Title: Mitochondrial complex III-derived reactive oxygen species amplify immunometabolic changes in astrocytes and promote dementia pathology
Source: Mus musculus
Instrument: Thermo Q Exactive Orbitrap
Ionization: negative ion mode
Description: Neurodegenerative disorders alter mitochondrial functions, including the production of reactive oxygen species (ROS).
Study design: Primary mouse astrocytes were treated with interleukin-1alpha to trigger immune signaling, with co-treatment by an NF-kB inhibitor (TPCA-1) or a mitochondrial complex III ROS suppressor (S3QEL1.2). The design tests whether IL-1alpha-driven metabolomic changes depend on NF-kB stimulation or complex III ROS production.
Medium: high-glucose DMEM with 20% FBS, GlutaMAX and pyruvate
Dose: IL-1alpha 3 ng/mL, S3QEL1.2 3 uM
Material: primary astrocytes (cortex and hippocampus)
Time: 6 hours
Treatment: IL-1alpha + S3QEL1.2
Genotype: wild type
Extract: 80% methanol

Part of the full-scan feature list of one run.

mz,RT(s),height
158.082,653,8.6e4
259.118,653,8.4e4
76.780,653,6.5e4
378.088,654,4.5e5
391.076,654,4.3e5
171.066,654,3.5e5
102.020,654,3.2e5
237.124,654,3.1e5
180.088,654,2.5e5
104.007,654,2.2e5
331.962,654,2.2e5
218.049,654,2.0e5
152.884,654,1.9e5
154.869,654,1.9e5
150.886,654,1.7e5
108.902,654,1.5e5
188.093,654,1.3e5
287.981,654,1.2e5
104.028,654,1.2e5
857.847,654,1.1e5
234.913,654,9.9e4
192.033,654,9.7e4
571.563,654,9.3e4
136.040,654,7.1e4
233.024,654,7.0e4
451.086,655,4.6e5
329.966,655,3.6e5
212.928,655,3.5e5
170.833,655,2.6e5
522.170,655,2.4e5
231.098,655,2.3e5
152.872,655,2.3e5
162.023,655,1.5e5
396.114,655,1.4e5
168.836,655,1.3e5
509.044,655,1.3e5
278.068,655,1.2e5
256.919,655,1.2e5
362.102,655,1.2e5
366.026,655,1.2e5
387.924,655,1.1e5
199.979,655,9.5e4
154.881,655,8.5e4
201.952,655,8.1e4
432.129,655,7.5e4
124.051,655,7.4e4
242.103,655,6.1e4
245.052,656,3.8e5
300.039,656,2.9e5
379.100,656,2.8e5
199.954,656,2.6e5
293.099,656,2.2e5
194.906,656,2.2e5
137.035,656,2.0e5
182.012,656,1.9e5
556.164,656,1.4e5
292.084,656,1.2e5
278.000,656,1.2e5
273.101,656,1.2e5
170.997,656,1.2e5
329.075,656,1.0e5
174.953,656,9.3e4
219.952,656,8.1e4
187.097,656,7.0e4
332.059,657,4.4e5
163.991,657,2.8e5
137.987,657,2.0e5
162.077,657,2.0e5
333.059,657,1.8e5
132.900,657,1.3e5
157.036,657,1.1e5
425.070,657,6.8e4
346.055,659,3.3e5
150.023,659,2.6e5
104.041,659,2.3e5
360.087,659,2.1e5
164.002,659,1.5e5
156.066,659,1.0e5
269.021,659,8.2e4
204.033,659,7.7e4
267.024,660,1.7e5
126.020,660,1.7e5
334.055,660,1.5e5
172.830,660,1.1e5
222.070,660,8.6e4
232.047,660,8.0e4
305.064,660,6.5e4
423.030,660,6.2e4
268.049,660,6.1e4
267.072,660,5.6e4
132.954,661,3.2e5
274.051,661,3.1e5
397.114,661,1.6e5
192.088,661,1.2e5
203.092,661,1.1e5
232.082,661,6.2e4
114.002,661,5.1e4
303.083,662,3.4e5
284.098,662,2.5e5
176.981,662,2.1e5
